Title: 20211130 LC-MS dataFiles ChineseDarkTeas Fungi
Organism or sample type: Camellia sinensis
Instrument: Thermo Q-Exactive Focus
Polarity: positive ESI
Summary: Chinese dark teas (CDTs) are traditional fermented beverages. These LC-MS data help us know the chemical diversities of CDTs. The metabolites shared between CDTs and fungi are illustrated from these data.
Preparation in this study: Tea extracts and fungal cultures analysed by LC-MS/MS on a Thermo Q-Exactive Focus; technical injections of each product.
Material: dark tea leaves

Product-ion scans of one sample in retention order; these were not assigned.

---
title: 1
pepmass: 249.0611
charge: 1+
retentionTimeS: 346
peak_mz: [55.9348, 71.9688, 84.9599, 184.9519, 202.9626, 249.0615]
rel: [22, 24, 175, 99, 217, 999]

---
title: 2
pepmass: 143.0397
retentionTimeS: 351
peak_mz: [56.9653, 60.9868, 70.0128, 78.9973, 79.0181, 88.0234, 97.0079, 102.0132, 114.1152, 120.0239]
rel: [280, 136, 368, 192, 999, 323, 194, 94, 293, 657]

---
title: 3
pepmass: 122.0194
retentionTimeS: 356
peak_mz: [56.9653, 60.9870, 70.0128, 78.9972, 79.0181, 80.9931, 88.0231, 97.0078, 99.0033, 122.0194]
rel: [167, 117, 98, 158, 324, 45, 54, 192, 96, 999]

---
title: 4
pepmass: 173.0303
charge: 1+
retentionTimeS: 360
peak_mz: [65.9901, 80.9928, 99.0033, 104.0087, 122.0197, 132.0038, 150.0145, 157.8335]
rel: [27, 151, 191, 67, 755, 352, 999, 30]

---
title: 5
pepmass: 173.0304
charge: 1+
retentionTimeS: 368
peak_mz: [80.9930, 97.0079, 99.0035, 104.0090, 122.0196, 132.0039, 150.0145, 173.0302]
rel: [50, 66, 279, 66, 823, 205, 999, 28]

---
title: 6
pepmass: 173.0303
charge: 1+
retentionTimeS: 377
peak_mz: [78.9974, 80.9928, 97.0079, 99.0035, 104.0087, 122.0195, 126.9985, 132.0038, 150.0145]
rel: [32, 81, 69, 285, 53, 779, 35, 226, 999]

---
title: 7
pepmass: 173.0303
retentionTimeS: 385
peak_mz: [80.9927, 97.0078, 99.0035, 104.0088, 122.0195, 126.9984, 132.0038, 150.0145, 173.0303]
rel: [57, 52, 248, 69, 760, 39, 234, 999, 30]

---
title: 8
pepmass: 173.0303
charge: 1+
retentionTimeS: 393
peak_mz: [80.9930, 97.0078, 99.0035, 104.0088, 108.9882, 122.0195, 126.9984, 132.0038, 150.0145, 173.0315]
rel: [44, 65, 358, 63, 30, 809, 35, 232, 999, 27]

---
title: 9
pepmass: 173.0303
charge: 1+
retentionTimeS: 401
peak_mz: [80.9930, 97.0077, 99.0035, 104.0088, 122.0195, 126.9985, 132.0037, 150.0145]
rel: [46, 45, 258, 60, 751, 35, 200, 999]

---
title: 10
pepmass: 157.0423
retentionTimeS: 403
peak_mz: [56.9653, 92.0579, 119.0688, 120.0766, 157.0428]
rel: [25, 54, 428, 982, 999]

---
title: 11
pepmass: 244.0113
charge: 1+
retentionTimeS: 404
peak_mz: [92.8838, 119.0685, 120.0765, 146.1207, 156.0394, 157.0426, 202.0444, 203.0480, 244.0113]
rel: [46, 54, 85, 55, 81, 357, 73, 268, 999]

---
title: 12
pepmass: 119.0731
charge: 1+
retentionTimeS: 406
peak_mz: [54.8930, 68.9523, 91.0542, 119.0737]
rel: [43, 123, 68, 999]

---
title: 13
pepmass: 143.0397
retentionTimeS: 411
peak_mz: [56.9653, 60.9869, 70.0128, 78.9972, 79.0181, 88.0232, 97.0079, 102.0131, 114.1157, 120.0239]
rel: [273, 112, 373, 119, 999, 284, 180, 102, 230, 626]

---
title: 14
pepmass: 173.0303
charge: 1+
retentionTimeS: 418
peak_mz: [78.9971, 80.9929, 97.0078, 99.0035, 104.0087, 122.0195, 126.9986, 132.0037, 150.0145, 173.0302]
rel: [29, 57, 70, 266, 79, 722, 29, 222, 999, 36]

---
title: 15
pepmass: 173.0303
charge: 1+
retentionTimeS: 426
peak_mz: [78.9972, 80.9928, 97.0080, 99.0035, 104.0089, 122.0195, 126.9985, 132.0038, 150.0144, 173.0303]
rel: [29, 58, 68, 267, 67, 790, 35, 245, 999, 34]

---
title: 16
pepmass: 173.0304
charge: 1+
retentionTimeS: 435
peak_mz: [78.9972, 80.9930, 97.0080, 99.0035, 104.0087, 122.0195, 126.9985, 132.0039, 150.0145, 173.0305]
rel: [37, 47, 50, 257, 50, 725, 26, 214, 999, 33]

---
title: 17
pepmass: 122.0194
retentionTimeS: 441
peak_mz: [56.9653, 60.9869, 70.0127, 78.9973, 79.0181, 80.9931, 88.0232, 97.0079, 99.0034, 122.0195]
rel: [236, 51, 163, 188, 370, 87, 128, 218, 158, 999]

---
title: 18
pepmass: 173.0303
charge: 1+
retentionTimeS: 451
peak_mz: [78.9973, 80.9928, 97.0078, 99.0035, 104.0088, 122.0195, 126.9984, 132.0039, 150.0145, 173.0304]
rel: [27, 63, 93, 305, 70, 820, 36, 263, 999, 31]

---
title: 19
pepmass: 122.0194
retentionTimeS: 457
peak_mz: [56.9652, 60.9870, 70.0127, 78.9972, 79.0181, 80.9930, 88.0234, 97.0078, 99.0035, 122.0195]
rel: [217, 35, 113, 82, 390, 34, 152, 331, 162, 999]

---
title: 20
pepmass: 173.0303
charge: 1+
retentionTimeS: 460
peak_mz: [80.9928, 97.0076, 99.0035, 104.0087, 122.0195, 126.9984, 132.0038, 149.9785, 150.0145, 173.0305]
rel: [65, 51, 280, 63, 770, 39, 234, 31, 999, 35]

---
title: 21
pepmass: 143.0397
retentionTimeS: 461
peak_mz: [56.9652, 60.9869, 70.0128, 78.9974, 79.0180, 88.0233, 97.0078, 102.0133, 114.1151, 120.0239]
rel: [319, 104, 381, 228, 999, 353, 211, 105, 233, 758]

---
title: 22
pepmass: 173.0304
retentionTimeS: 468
peak_mz: [80.9929, 97.0080, 99.0035, 104.0089, 122.0195, 126.9984, 132.0037, 144.0813, 150.0144, 173.0302]
rel: [49, 51, 306, 76, 841, 36, 229, 63, 999, 32]

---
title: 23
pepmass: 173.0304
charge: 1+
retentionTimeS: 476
peak_mz: [78.9974, 80.9929, 97.0078, 99.0035, 104.0085, 122.0195, 126.9985, 132.0038, 144.0811, 150.0145]
rel: [34, 53, 64, 240, 71, 712, 28, 207, 207, 999]

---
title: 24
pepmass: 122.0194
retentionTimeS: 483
peak_mz: [56.9652, 70.0128, 78.9972, 79.0181, 80.9928, 88.0234, 97.0079, 99.0034, 104.0086, 122.0195]
rel: [250, 119, 87, 398, 43, 141, 317, 138, 38, 999]

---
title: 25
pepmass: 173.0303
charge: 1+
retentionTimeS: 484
peak_mz: [80.9930, 97.0078, 99.0035, 104.0091, 122.0195, 126.9982, 132.0038, 150.0145]
rel: [52, 56, 257, 71, 788, 31, 233, 999]

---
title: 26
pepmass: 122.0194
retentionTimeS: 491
peak_mz: [56.9653, 70.0128, 78.9972, 79.0181, 80.9930, 88.0234, 97.0079, 99.0035, 104.0088, 122.0195]
rel: [236, 108, 83, 389, 29, 140, 304, 129, 31, 999]

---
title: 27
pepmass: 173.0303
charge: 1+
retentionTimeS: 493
peak_mz: [78.9972, 80.9929, 97.0077, 99.0035, 104.0087, 122.0195, 126.9982, 132.0038, 148.9774, 150.0145]
rel: [27, 67, 80, 285, 68, 790, 49, 238, 21, 999]

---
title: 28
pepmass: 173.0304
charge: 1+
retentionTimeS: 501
peak_mz: [80.9926, 97.0078, 99.0035, 104.0085, 122.0195, 126.9981, 132.0038, 149.9796, 150.0144]
rel: [57, 78, 306, 75, 783, 35, 230, 28, 999]

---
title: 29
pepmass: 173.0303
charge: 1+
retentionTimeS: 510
peak_mz: [78.9970, 80.9926, 97.0082, 99.0035, 104.0086, 122.0195, 126.9985, 132.0038, 150.0144]
rel: [28, 47, 54, 329, 81, 743, 29, 208, 999]

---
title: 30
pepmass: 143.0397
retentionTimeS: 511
peak_mz: [56.9652, 60.9580, 60.9869, 70.0128, 78.9971, 79.0181, 88.0234, 97.0081, 114.1152, 120.0238]
rel: [388, 47, 101, 398, 186, 999, 310, 209, 233, 763]

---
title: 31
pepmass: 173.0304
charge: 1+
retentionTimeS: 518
peak_mz: [78.9973, 80.9929, 97.0080, 99.0035, 104.0087, 108.9880, 122.0195, 126.9985, 132.0039, 150.0144]
rel: [27, 48, 55, 260, 67, 30, 724, 34, 211, 999]

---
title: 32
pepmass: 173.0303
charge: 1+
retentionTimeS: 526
peak_mz: [80.9928, 97.0079, 99.0035, 104.0087, 122.0195, 126.9986, 132.0038, 150.0145, 173.0309]
rel: [72, 53, 302, 62, 784, 30, 236, 999, 36]

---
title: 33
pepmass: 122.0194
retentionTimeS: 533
peak_mz: [56.9653, 60.9869, 70.0129, 78.9972, 79.0181, 80.9930, 88.0234, 97.0078, 99.0034, 122.0195]
rel: [231, 32, 80, 86, 397, 37, 122, 332, 141, 999]

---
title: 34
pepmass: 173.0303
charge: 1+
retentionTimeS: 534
peak_mz: [80.9928, 97.0080, 99.0035, 104.0088, 108.9882, 122.0195, 126.9982, 132.0038, 150.0145, 173.0304]
rel: [55, 47, 273, 73, 29, 750, 29, 254, 999, 33]

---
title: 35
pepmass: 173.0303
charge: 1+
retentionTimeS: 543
peak_mz: [78.9972, 80.9927, 97.0079, 99.0035, 104.0087, 122.0195, 126.9983, 132.0038, 150.0145, 173.0303]
rel: [27, 54, 73, 277, 71, 792, 39, 241, 999, 25]

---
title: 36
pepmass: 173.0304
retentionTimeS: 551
peak_mz: [80.9929, 97.0077, 99.0035, 100.1120, 104.0090, 122.0195, 126.9985, 132.0038, 150.0145, 173.0301]
rel: [51, 50, 246, 22, 76, 668, 33, 244, 999, 29]

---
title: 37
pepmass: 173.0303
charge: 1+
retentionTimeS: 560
peak_mz: [78.9972, 80.9928, 97.0077, 99.0035, 104.0088, 122.0195, 126.9982, 132.0040, 150.0145]
rel: [25, 63, 50, 293, 68, 719, 32, 222, 999]

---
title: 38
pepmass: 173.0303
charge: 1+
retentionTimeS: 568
peak_mz: [80.9928, 97.0078, 99.0035, 104.0089, 122.0195, 126.9985, 132.0038, 148.9773, 150.0145, 173.0304]
rel: [65, 68, 283, 61, 812, 38, 230, 26, 999, 25]

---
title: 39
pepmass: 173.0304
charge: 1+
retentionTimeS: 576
peak_mz: [80.9930, 97.0079, 99.0035, 104.0089, 122.0195, 126.9983, 132.0038, 149.9812, 150.0145]
rel: [42, 87, 292, 54, 754, 37, 259, 23, 999]

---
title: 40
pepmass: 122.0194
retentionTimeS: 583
peak_mz: [56.9653, 70.0128, 78.9973, 79.0181, 80.9930, 88.0233, 97.0078, 99.0035, 104.0090, 122.0195]
rel: [219, 106, 84, 400, 38, 131, 337, 143, 38, 999]

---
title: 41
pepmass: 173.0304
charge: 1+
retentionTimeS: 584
peak_mz: [78.9972, 80.9929, 97.0079, 99.0035, 104.0088, 122.0195, 126.9983, 132.0038, 150.0145, 173.0301]
rel: [31, 45, 74, 292, 66, 806, 46, 251, 999, 27]

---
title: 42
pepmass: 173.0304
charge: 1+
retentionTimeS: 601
peak_mz: [53.0461, 60.9868, 77.9408, 78.9971, 80.9930, 99.0035, 104.0088, 122.0195, 132.0039, 150.0146]
rel: [25, 33, 24, 25, 108, 195, 135, 756, 230, 999]

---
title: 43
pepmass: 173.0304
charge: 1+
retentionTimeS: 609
peak_mz: [78.9974, 80.9929, 97.0079, 99.0035, 104.0090, 122.0196, 126.9985, 132.0038, 150.0145]
rel: [24, 50, 57, 293, 63, 801, 35, 258, 999]

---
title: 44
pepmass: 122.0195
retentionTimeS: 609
peak_mz: [56.9652, 60.9869, 70.0128, 78.9972, 79.0181, 88.0233, 97.0078, 99.0036, 104.0088, 122.0195]
rel: [292, 49, 192, 155, 447, 144, 169, 58, 35, 999]

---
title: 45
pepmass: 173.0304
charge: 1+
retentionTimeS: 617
peak_mz: [80.9928, 97.0079, 99.0035, 100.1128, 104.0088, 122.0196, 126.9985, 132.0039, 150.0145, 173.0301]
rel: [54, 70, 339, 23, 80, 819, 34, 245, 999, 33]

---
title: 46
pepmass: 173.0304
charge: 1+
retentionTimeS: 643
peak_mz: [80.9929, 97.0079, 99.0035, 100.1122, 104.0086, 122.0195, 126.9985, 132.0038, 150.0145, 173.0307]
rel: [42, 67, 251, 32, 52, 743, 47, 224, 999, 33]

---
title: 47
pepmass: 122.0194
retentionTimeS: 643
peak_mz: [56.9653, 70.0129, 78.9973, 79.0181, 80.9930, 88.0234, 97.0079, 99.0035, 104.0090, 122.0195]
rel: [252, 106, 79, 473, 38, 145, 312, 144, 37, 999]

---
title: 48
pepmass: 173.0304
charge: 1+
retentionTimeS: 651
peak_mz: [80.9527, 80.9930, 84.9903, 97.0079, 99.0037, 104.0089, 108.9882, 122.0195, 132.0038, 150.0144]
rel: [23, 51, 27, 35, 251, 151, 29, 713, 267, 999]

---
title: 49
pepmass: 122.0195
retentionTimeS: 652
peak_mz: [56.9653, 70.0128, 78.9973, 79.0181, 80.9930, 88.0234, 97.0079, 99.0034, 104.0091, 122.0195]
rel: [268, 151, 88, 417, 22, 156, 284, 133, 40, 999]

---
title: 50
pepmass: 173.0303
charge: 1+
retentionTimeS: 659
peak_mz: [80.9929, 97.0078, 99.0035, 100.1122, 104.0088, 122.0195, 126.9984, 132.0038, 150.0145, 173.0307]
rel: [63, 72, 295, 27, 62, 780, 34, 236, 999, 28]

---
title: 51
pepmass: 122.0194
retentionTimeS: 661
peak_mz: [56.9652, 60.9869, 70.0128, 78.9973, 79.0181, 80.9927, 88.0233, 97.0078, 99.0035, 122.0195]
rel: [264, 105, 129, 128, 452, 41, 145, 158, 52, 999]

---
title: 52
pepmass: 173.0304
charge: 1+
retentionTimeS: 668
peak_mz: [80.9927, 97.0079, 99.0035, 104.0088, 122.0195, 126.9987, 132.0038, 150.0145, 173.0307]
rel: [61, 63, 285, 65, 780, 35, 217, 999, 38]

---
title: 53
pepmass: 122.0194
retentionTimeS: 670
peak_mz: [56.9653, 60.9868, 70.0128, 78.9973, 79.0180, 80.9931, 88.0233, 97.0078, 99.0037, 122.0195]
rel: [260, 54, 120, 120, 288, 37, 157, 170, 60, 999]

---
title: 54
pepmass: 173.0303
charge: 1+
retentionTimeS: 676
peak_mz: [78.9971, 80.9928, 97.0079, 99.0035, 104.0087, 122.0195, 126.9984, 132.0037, 150.0145, 173.0308]
rel: [32, 53, 68, 287, 70, 824, 31, 235, 999, 35]

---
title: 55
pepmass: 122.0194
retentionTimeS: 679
peak_mz: [56.9652, 60.9868, 70.0129, 78.9972, 79.0180, 80.9930, 88.0234, 97.0080, 99.0034, 122.0194]
rel: [302, 149, 109, 180, 434, 42, 119, 194, 49, 999]

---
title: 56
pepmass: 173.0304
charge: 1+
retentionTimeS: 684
peak_mz: [80.9929, 97.0080, 99.0035, 104.0090, 122.0195, 126.9982, 132.0039, 149.9798, 150.0145, 173.0302]
rel: [41, 54, 267, 80, 680, 26, 215, 27, 999, 31]

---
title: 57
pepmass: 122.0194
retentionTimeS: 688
peak_mz: [56.9653, 60.9868, 70.0127, 78.9971, 79.0182, 80.9929, 88.0233, 97.0077, 99.0036, 122.0195]
rel: [342, 63, 198, 163, 379, 67, 182, 134, 56, 999]

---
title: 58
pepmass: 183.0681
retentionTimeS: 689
peak_mz: [56.9426, 56.9653, 72.9374, 91.0545, 113.9640, 141.9588, 151.0469, 159.9694, 160.0520, 169.0576]
rel: [306, 99, 132, 136, 999, 285, 114, 151, 723, 127]

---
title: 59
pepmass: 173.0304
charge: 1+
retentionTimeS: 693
peak_mz: [80.9927, 97.0080, 99.0035, 100.1122, 104.0088, 122.0195, 126.9984, 132.0040, 150.0145, 173.0305]
rel: [56, 62, 277, 29, 60, 727, 47, 223, 999, 40]

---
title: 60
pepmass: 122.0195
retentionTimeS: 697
peak_mz: [56.9653, 70.0128, 78.9973, 79.0181, 80.9930, 88.0234, 97.0079, 99.0035, 104.0090, 122.0195]
rel: [302, 131, 66, 519, 45, 144, 285, 176, 44, 999]

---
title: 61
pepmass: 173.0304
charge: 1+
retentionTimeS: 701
peak_mz: [78.9973, 80.9930, 97.0078, 99.0035, 104.0088, 122.0195, 126.9984, 132.0039, 150.0145, 173.0309]
rel: [35, 40, 60, 277, 72, 759, 41, 244, 999, 25]

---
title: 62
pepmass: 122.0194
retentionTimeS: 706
peak_mz: [56.9652, 61.0076, 70.0128, 78.9972, 79.0181, 88.0234, 97.0079, 99.0035, 104.0089, 122.0195]
rel: [300, 35, 195, 92, 540, 176, 303, 134, 44, 999]

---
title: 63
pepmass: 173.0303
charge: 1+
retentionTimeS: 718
peak_mz: [80.9927, 97.0080, 99.0035, 104.0089, 122.0195, 126.9984, 132.0039, 150.0145, 173.0301]
rel: [56, 43, 258, 55, 745, 32, 199, 999, 27]

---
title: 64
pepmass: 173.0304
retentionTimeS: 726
peak_mz: [80.9928, 97.0078, 99.0035, 100.1124, 104.0090, 122.0195, 126.9985, 132.0038, 150.0145, 173.0308]
rel: [41, 67, 309, 25, 73, 776, 31, 227, 999, 27]

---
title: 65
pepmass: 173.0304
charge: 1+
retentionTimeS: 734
peak_mz: [80.9928, 97.0079, 99.0035, 100.1122, 104.0089, 122.0195, 126.9983, 132.0038, 150.0145, 173.0306]
rel: [46, 73, 264, 25, 74, 764, 47, 214, 999, 35]

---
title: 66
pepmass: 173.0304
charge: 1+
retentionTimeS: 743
peak_mz: [80.9928, 97.0080, 99.0035, 100.1123, 104.0088, 122.0195, 126.9985, 132.0038, 150.0145, 173.0305]
rel: [56, 56, 266, 23, 60, 692, 32, 217, 999, 27]

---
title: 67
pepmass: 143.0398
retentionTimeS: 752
peak_mz: [56.9653, 70.0128, 78.9972, 79.0181, 85.0762, 88.0234, 97.0079, 100.1124, 114.1154, 120.0239]
rel: [307, 339, 74, 999, 49, 364, 168, 49, 168, 392]

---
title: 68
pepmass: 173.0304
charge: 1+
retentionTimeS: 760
peak_mz: [78.9972, 80.9928, 97.0078, 99.0035, 104.0088, 122.0195, 126.9983, 132.0037, 150.0145, 173.0312]
rel: [37, 55, 66, 302, 61, 819, 32, 220, 999, 44]

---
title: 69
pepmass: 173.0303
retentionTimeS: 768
peak_mz: [78.9972, 80.9927, 97.0078, 99.0035, 104.0089, 122.0195, 126.9985, 132.0038, 150.0145, 173.0302]
rel: [33, 58, 70, 311, 63, 810, 34, 212, 999, 37]

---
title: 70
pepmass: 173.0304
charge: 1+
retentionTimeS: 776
peak_mz: [78.9972, 80.9928, 97.0077, 99.0035, 104.0087, 122.0195, 126.9981, 132.0038, 150.0145, 173.0307]
rel: [23, 48, 54, 294, 65, 790, 39, 247, 999, 34]

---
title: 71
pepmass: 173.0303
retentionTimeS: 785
peak_mz: [80.9929, 97.0077, 99.0035, 100.1123, 104.0088, 122.0195, 126.9986, 132.0038, 150.0144, 173.0304]
rel: [57, 75, 305, 22, 62, 731, 32, 221, 999, 41]

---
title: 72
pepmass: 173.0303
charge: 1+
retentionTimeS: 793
peak_mz: [78.9973, 80.9928, 97.0078, 99.0035, 104.0089, 122.0195, 126.9983, 132.0037, 150.0145, 173.0299]
rel: [30, 58, 65, 279, 64, 739, 36, 238, 999, 48]

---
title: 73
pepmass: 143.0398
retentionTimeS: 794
peak_mz: [56.9653, 60.9868, 61.0077, 70.0128, 78.9972, 79.0181, 88.0234, 97.0077, 114.1152, 120.0238]
rel: [399, 27, 50, 399, 62, 999, 357, 62, 108, 278]

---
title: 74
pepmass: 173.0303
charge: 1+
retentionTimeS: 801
peak_mz: [78.9971, 80.9928, 97.0078, 99.0035, 104.0086, 122.0195, 126.9983, 132.0036, 150.0144, 173.0311]
rel: [25, 61, 69, 330, 69, 789, 41, 200, 999, 48]

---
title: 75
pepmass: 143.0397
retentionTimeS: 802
peak_mz: [56.9652, 61.0075, 70.0128, 78.9974, 79.0181, 85.0760, 88.0234, 97.0078, 114.1154, 120.0238]
rel: [289, 53, 307, 40, 999, 39, 288, 100, 102, 251]

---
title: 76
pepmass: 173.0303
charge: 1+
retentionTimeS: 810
peak_mz: [80.9929, 97.0077, 99.0035, 100.1122, 104.0087, 122.0195, 126.9984, 132.0039, 150.0144, 173.0299]
rel: [55, 66, 285, 28, 73, 776, 43, 179, 999, 46]

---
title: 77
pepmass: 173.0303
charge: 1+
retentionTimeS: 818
peak_mz: [78.9972, 80.9927, 97.0079, 99.0035, 104.0087, 122.0195, 126.9984, 132.0039, 150.0145, 173.0302]
rel: [26, 45, 67, 282, 71, 779, 31, 222, 999, 36]

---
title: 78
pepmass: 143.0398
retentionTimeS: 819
peak_mz: [56.9652, 61.0075, 70.0128, 78.9974, 79.0181, 85.0761, 88.0234, 97.0079, 114.1154, 120.0238]
rel: [260, 53, 296, 36, 999, 32, 293, 100, 104, 225]

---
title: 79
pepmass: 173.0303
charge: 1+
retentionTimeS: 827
peak_mz: [80.9927, 97.0078, 99.0035, 100.1124, 104.0086, 122.0195, 126.9983, 132.0038, 150.0145, 173.0302]
rel: [61, 58, 278, 24, 51, 757, 39, 222, 999, 52]

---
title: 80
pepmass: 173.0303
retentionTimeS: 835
peak_mz: [78.9973, 80.9927, 97.0079, 99.0035, 100.1124, 104.0088, 122.0195, 132.0038, 150.0145, 173.0307]
rel: [27, 63, 64, 274, 30, 60, 787, 240, 999, 50]

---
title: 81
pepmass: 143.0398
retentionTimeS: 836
peak_mz: [56.9653, 61.0075, 70.0128, 78.9971, 79.0181, 88.0234, 97.0079, 100.1122, 114.1154, 120.0239]
rel: [288, 45, 352, 45, 999, 325, 100, 41, 98, 239]

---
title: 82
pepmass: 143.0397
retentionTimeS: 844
peak_mz: [56.9652, 61.0075, 70.0128, 78.9974, 79.0181, 88.0234, 97.0078, 100.1122, 114.1154, 120.0238]
rel: [314, 60, 322, 41, 999, 307, 100, 38, 105, 228]

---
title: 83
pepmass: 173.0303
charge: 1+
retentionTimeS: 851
peak_mz: [80.9928, 97.0077, 99.0035, 104.0086, 122.0194, 126.9984, 132.0038, 145.0357, 150.0144, 173.0295]
rel: [56, 63, 255, 60, 732, 31, 212, 23, 999, 38]

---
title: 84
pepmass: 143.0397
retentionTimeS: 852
peak_mz: [56.9652, 61.0074, 70.0128, 78.9974, 79.0181, 85.0763, 88.0233, 97.0079, 114.1154, 120.0238]
rel: [274, 47, 335, 31, 999, 28, 300, 93, 93, 198]

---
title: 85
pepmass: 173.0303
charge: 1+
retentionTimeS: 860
peak_mz: [78.9971, 80.9928, 97.0079, 99.0035, 104.0085, 122.0195, 126.9983, 132.0037, 150.0144, 173.0302]
rel: [30, 54, 67, 331, 78, 740, 36, 233, 999, 42]

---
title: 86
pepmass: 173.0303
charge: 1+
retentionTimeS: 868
peak_mz: [78.9971, 80.9930, 97.0079, 99.0035, 104.0087, 122.0195, 126.9985, 132.0039, 150.0145, 173.0303]
rel: [39, 51, 63, 301, 60, 773, 33, 237, 999, 50]

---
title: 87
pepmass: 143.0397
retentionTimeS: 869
peak_mz: [56.9652, 61.0076, 70.0128, 78.9972, 79.0181, 88.0233, 97.0079, 100.1123, 114.1153, 120.0239]
rel: [335, 67, 371, 50, 999, 291, 45, 22, 102, 218]

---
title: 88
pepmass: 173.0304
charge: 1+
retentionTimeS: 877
peak_mz: [78.9972, 80.9927, 97.0079, 99.0034, 104.0087, 122.0195, 126.9984, 132.0036, 150.0144, 173.0305]
rel: [29, 60, 56, 286, 68, 763, 32, 235, 999, 50]

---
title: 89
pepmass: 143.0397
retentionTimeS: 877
peak_mz: [56.9652, 61.0075, 70.0127, 78.9971, 79.0181, 88.0234, 97.0077, 114.1153, 120.0238]
rel: [354, 65, 415, 49, 999, 341, 45, 74, 180]

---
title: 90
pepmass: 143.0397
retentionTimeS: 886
peak_mz: [56.9652, 61.0077, 70.0128, 78.9973, 79.0180, 88.0233, 97.0078, 100.1122, 114.1155, 120.0239]
rel: [370, 50, 387, 35, 999, 348, 57, 43, 70, 182]

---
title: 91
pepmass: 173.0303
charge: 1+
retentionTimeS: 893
peak_mz: [80.9928, 97.0079, 99.0035, 104.0088, 122.0194, 126.9984, 132.0037, 145.0358, 150.0144, 173.0302]
rel: [51, 73, 274, 60, 738, 35, 232, 21, 999, 48]

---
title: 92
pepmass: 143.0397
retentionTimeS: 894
peak_mz: [56.9652, 61.0075, 70.0128, 78.9972, 79.0181, 88.0233, 97.0078, 100.1122, 114.1154, 120.0238]
rel: [296, 55, 364, 33, 999, 311, 63, 31, 84, 154]

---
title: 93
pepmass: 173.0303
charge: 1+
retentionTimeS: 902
peak_mz: [80.9928, 97.0078, 99.0034, 104.0088, 122.0194, 126.9983, 132.0038, 145.0355, 150.0144, 173.0305]
rel: [62, 75, 294, 82, 791, 24, 233, 28, 999, 40]

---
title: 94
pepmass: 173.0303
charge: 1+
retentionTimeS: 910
peak_mz: [78.9972, 80.9927, 97.0078, 99.0035, 104.0085, 122.0195, 126.9981, 132.0037, 150.0144, 173.0306]
rel: [31, 51, 62, 279, 68, 727, 41, 242, 999, 51]

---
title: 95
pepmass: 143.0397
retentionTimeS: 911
peak_mz: [56.9652, 61.0076, 70.0128, 72.0809, 78.9972, 79.0181, 88.0234, 97.0080, 114.1154, 120.0237]
rel: [364, 63, 395, 21, 24, 999, 277, 45, 90, 159]

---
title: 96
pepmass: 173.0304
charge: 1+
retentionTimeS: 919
peak_mz: [80.9929, 97.0079, 99.0034, 104.0086, 122.0195, 126.9984, 132.0037, 145.0358, 150.0144, 173.0309]
rel: [59, 52, 289, 72, 808, 27, 232, 27, 999, 44]

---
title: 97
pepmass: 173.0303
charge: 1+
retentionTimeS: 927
peak_mz: [78.9972, 80.9927, 97.0080, 99.0035, 104.0087, 122.0195, 126.9983, 132.0038, 150.0145, 173.0306]
rel: [25, 64, 81, 310, 66, 770, 31, 243, 999, 70]

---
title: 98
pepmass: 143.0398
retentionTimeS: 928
peak_mz: [56.9652, 61.0076, 70.0128, 79.0181, 88.0233, 114.1153, 120.0237]
rel: [346, 76, 410, 999, 260, 51, 55]

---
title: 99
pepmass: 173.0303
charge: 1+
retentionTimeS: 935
peak_mz: [80.9929, 97.0079, 99.0035, 100.1121, 104.0087, 122.0195, 126.9983, 132.0038, 150.0145, 173.0304]
rel: [60, 70, 289, 38, 64, 709, 35, 229, 999, 69]

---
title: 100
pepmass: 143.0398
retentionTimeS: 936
peak_mz: [56.9652, 61.0074, 70.0128, 79.0181, 88.0234, 100.1121, 114.1155, 120.0240]
rel: [384, 67, 413, 999, 323, 33, 79, 62]

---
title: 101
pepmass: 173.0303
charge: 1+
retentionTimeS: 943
peak_mz: [80.9929, 97.0079, 99.0034, 104.0088, 122.0195, 126.9984, 132.0037, 145.0355, 150.0144, 173.0305]
rel: [59, 60, 294, 75, 774, 28, 225, 30, 999, 72]

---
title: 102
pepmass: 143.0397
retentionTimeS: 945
peak_mz: [56.9652, 61.0076, 70.0128, 79.0181, 88.0233, 114.1154, 120.0241]
rel: [373, 71, 390, 999, 264, 43, 51]

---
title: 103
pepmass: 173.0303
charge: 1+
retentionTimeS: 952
peak_mz: [80.9928, 97.0079, 99.0035, 100.1120, 104.0087, 122.0195, 132.0038, 145.0354, 150.0145, 173.0303]
rel: [54, 71, 318, 46, 60, 867, 256, 44, 999, 80]

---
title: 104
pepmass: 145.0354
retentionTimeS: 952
peak_mz: [60.9869, 78.9972, 80.9927, 81.0144, 97.0079, 99.0035, 100.1124, 104.0088, 122.0195, 145.0355]
rel: [52, 102, 33, 39, 104, 56, 35, 59, 999, 42]

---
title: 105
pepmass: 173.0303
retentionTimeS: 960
peak_mz: [80.9929, 97.0080, 99.0035, 100.1122, 104.0087, 122.0195, 126.9984, 132.0038, 150.0145, 173.0304]
rel: [56, 68, 290, 40, 67, 775, 43, 246, 999, 107]

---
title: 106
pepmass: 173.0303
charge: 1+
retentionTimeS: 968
peak_mz: [80.9929, 97.0077, 99.0035, 100.1122, 104.0088, 122.0195, 132.0039, 145.0356, 150.0145, 173.0300]
rel: [50, 51, 302, 51, 89, 807, 251, 47, 999, 71]

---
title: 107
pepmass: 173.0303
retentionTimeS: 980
peak_mz: [80.9929, 99.0034, 104.0087, 122.0195, 132.0037, 150.0145, 173.0310]
rel: [61, 215, 155, 691, 248, 999, 36]

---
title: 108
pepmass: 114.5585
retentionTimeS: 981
peak_mz: [62.0241, 71.0293, 80.0346, 82.0139, 100.0244]
rel: [187, 999, 118, 24, 23]

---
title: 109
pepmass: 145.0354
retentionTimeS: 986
peak_mz: [60.9869, 78.9971, 80.9927, 81.0145, 97.0076, 99.0034, 100.1121, 104.0087, 121.9663, 122.0195]
rel: [40, 115, 25, 34, 40, 42, 107, 40, 115, 999]

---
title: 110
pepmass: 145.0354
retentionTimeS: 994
peak_mz: [62.9294, 78.9972, 81.0146, 97.0078, 99.0035, 100.1123, 104.0087, 121.9664, 122.0195, 145.0354]
rel: [103, 57, 105, 151, 82, 108, 55, 220, 999, 87]

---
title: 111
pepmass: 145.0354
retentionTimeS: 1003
peak_mz: [62.9294, 72.0093, 78.9972, 81.0146, 97.0079, 99.0036, 100.1122, 121.9664, 122.0195, 145.0356]
rel: [224, 51, 69, 113, 174, 79, 137, 458, 999, 80]

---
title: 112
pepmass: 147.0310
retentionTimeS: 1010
peak_mz: [64.9275, 78.9972, 97.0078, 99.0036, 106.0045, 122.0194, 123.9647, 124.0152, 142.0258, 147.0313]
rel: [52, 36, 72, 43, 29, 25, 87, 999, 134, 116]

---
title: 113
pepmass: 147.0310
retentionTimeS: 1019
peak_mz: [64.9276, 78.9972, 97.0078, 99.0035, 119.0859, 122.0197, 123.9647, 124.0152, 142.0258, 147.0312]
rel: [89, 31, 76, 60, 31, 26, 158, 999, 149, 138]

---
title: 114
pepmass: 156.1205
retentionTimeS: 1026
peak_mz: [59.0316, 77.0418, 87.0625, 93.0369, 105.0732, 112.0662, 115.0629, 115.0946, 128.0896, 133.1045]
rel: [159, 274, 67, 51, 999, 33, 31, 31, 45, 324]

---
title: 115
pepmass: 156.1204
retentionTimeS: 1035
peak_mz: [59.0315, 67.0275, 75.0260, 77.0419, 87.0627, 93.0370, 105.0732, 133.1045]
rel: [164, 27, 34, 337, 35, 61, 999, 291]

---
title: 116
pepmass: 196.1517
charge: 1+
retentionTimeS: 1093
peak_mz: [61.0108, 73.0470, 79.0212, 81.0700, 91.0576, 105.0734, 107.0523, 114.0735, 173.1360, 196.1519]
rel: [284, 270, 46, 185, 999, 87, 97, 47, 712, 129]

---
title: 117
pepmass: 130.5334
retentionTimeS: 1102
peak_mz: [68.9935, 72.9373, 77.9989, 87.0042, 90.9478, 96.0096, 108.9582, 113.9639]
rel: [35, 42, 317, 999, 27, 55, 20, 347]

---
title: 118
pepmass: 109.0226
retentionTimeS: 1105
peak_mz: [67.0546, 67.9963, 77.0013, 86.0066, 88.9524, 95.0118, 97.9206]
rel: [37, 45, 230, 999, 31, 33, 29]
